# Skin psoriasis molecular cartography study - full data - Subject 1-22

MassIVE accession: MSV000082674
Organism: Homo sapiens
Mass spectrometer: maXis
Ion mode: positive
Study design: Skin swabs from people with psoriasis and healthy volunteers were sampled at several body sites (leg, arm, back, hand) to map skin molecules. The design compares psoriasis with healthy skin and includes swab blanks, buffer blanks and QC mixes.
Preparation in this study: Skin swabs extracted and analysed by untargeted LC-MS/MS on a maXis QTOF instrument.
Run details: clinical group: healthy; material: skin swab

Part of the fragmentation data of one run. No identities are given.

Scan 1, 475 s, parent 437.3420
	437.343;100
	393.412;4
	373.256;3
	347.325;3
	305.224;5
	299.199;3
	295.228;6
	291.184;8
	281.190;6
	267.102;9
	261.215;2
	255.224;6
	213.123;8
	197.191;4
	162.142;10
	159.081;6
	154.096;4
	141.022;6
	136.114;9

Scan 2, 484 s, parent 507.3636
	507.362;100
	505.396;2
	505.347;7
	504.362;4
	499.198;1
	491.368;3
	491.199;2
	489.333;3
	488.390;3
	465.288;3
	465.233;4
	450.353;5
	449.246;2
	447.234;3
	445.069;4
	433.407;3
	379.317;3
	361.070;4
	349.267;2
	313.281;3
	312.299;3
	311.292;9
	263.231;3
	260.236;4
	254.058;3
	230.149;5
	201.177;5
	197.140;4
	195.115;2
	185.131;3
	183.055;5
	175.110;5
	173.114;5
	160.090;5
	123.036;3

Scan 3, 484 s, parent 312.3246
	312.326;100
	310.777;5
	308.889;3
	293.292;6
	284.291;6
	231.841;3
	197.134;6
	195.093;5
	186.187;10
	168.039;7
	131.088;5
	101.058;7

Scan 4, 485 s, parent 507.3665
	507.363;100
	505.418;3
	505.360;3
	504.367;2
	504.334;2
	493.354;2
	492.480;2
	463.219;2
	453.260;3
	450.339;2
	449.336;2
	407.210;2
	354.051;2
	353.212;2
	343.158;2
	313.264;2
	313.161;2
	311.295;3
	280.163;2
	276.159;2
	267.285;2
	267.184;1
	261.149;3
	255.230;2
	251.125;2
	205.086;2
	197.051;2
	195.100;4
	165.084;2
	149.123;2
	147.119;3
	147.063;2
	135.104;3
	129.089;3
	125.096;3
	95.082;2

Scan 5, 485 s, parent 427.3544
	427.355;100
	425.381;42
	425.316;31
	425.213;19
	424.333;11
	413.230;12
	407.384;13
	407.316;12
	324.323;33
	311.286;18
	276.267;14
	270.231;13
	269.234;13
	267.272;28
	251.176;15
	243.182;10
	219.172;12
	206.193;13
	205.189;30
	197.082;19
	193.120;16
	189.165;12
	184.158;17
	179.142;10
	178.175;15
	175.147;15
	171.112;25
	168.037;13
	149.133;16
	135.116;13
	133.097;13
	125.059;31
	123.114;15
	112.124;16
	111.080;19
	95.082;12

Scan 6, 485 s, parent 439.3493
	439.344;100
	437.401;6
	437.320;4
	422.346;2
	421.339;3
	404.348;2
	398.810;3
	393.735;1
	392.226;3
	381.343;5
	381.310;2
	363.289;3
	344.262;3
	343.258;3
	339.153;3
	328.131;3
	311.233;3
	311.144;5
	309.169;5
	302.224;3
	301.222;3
	279.746;2
	278.814;3
	273.259;4
	268.107;3
	244.220;4
	231.174;4
	229.201;4
	222.053;2
	219.167;3
	205.162;3
	197.152;5
	191.184;2
	189.162;2
	137.127;2
	95.087;6

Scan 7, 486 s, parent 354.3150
	354.320;100
	352.734;4
	351.321;4
	349.313;16
	343.830;5
	336.302;6
	333.977;4
	333.312;20
	332.307;16
	331.390;4
	331.302;91
	314.284;4
	313.295;30
	308.018;6
	295.276;3
	275.264;4
	253.188;4
	247.214;6
	247.168;5
	245.226;5
	241.197;5
	233.197;5
	193.082;6
	173.140;7
	167.126;7
	161.095;7
	156.131;5
	147.080;10
	131.091;21
	127.149;7
	117.076;7
	104.059;5
	99.060;7
	95.086;7
	77.044;9

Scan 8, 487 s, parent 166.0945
	166.097;100
	149.075;7
	124.085;49

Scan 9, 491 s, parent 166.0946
	166.097;100
	131.042;7
	125.988;10
	125.073;9
	124.089;35
	123.043;7
	83.064;7

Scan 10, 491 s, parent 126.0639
	126.066;100
	97.066;13

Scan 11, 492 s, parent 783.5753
	482.020;2
	415.268;2
	414.268;12
	413.267;38
	395.301;6
	395.244;2
	394.302;24
	393.297;100
	301.146;6
	251.121;2
	232.213;2

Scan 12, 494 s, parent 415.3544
	415.357;96
	413.355;2
	413.265;100
	397.341;4
	396.375;2
	395.373;4
	379.328;2
	351.360;2
	317.282;3
	302.147;3
	301.137;5
	271.200;3
	255.201;2
	217.154;3
	215.142;2
	189.131;2
	187.151;3
	173.130;2
	173.097;3
	170.997;2
	161.100;4
	121.064;2
	107.085;2
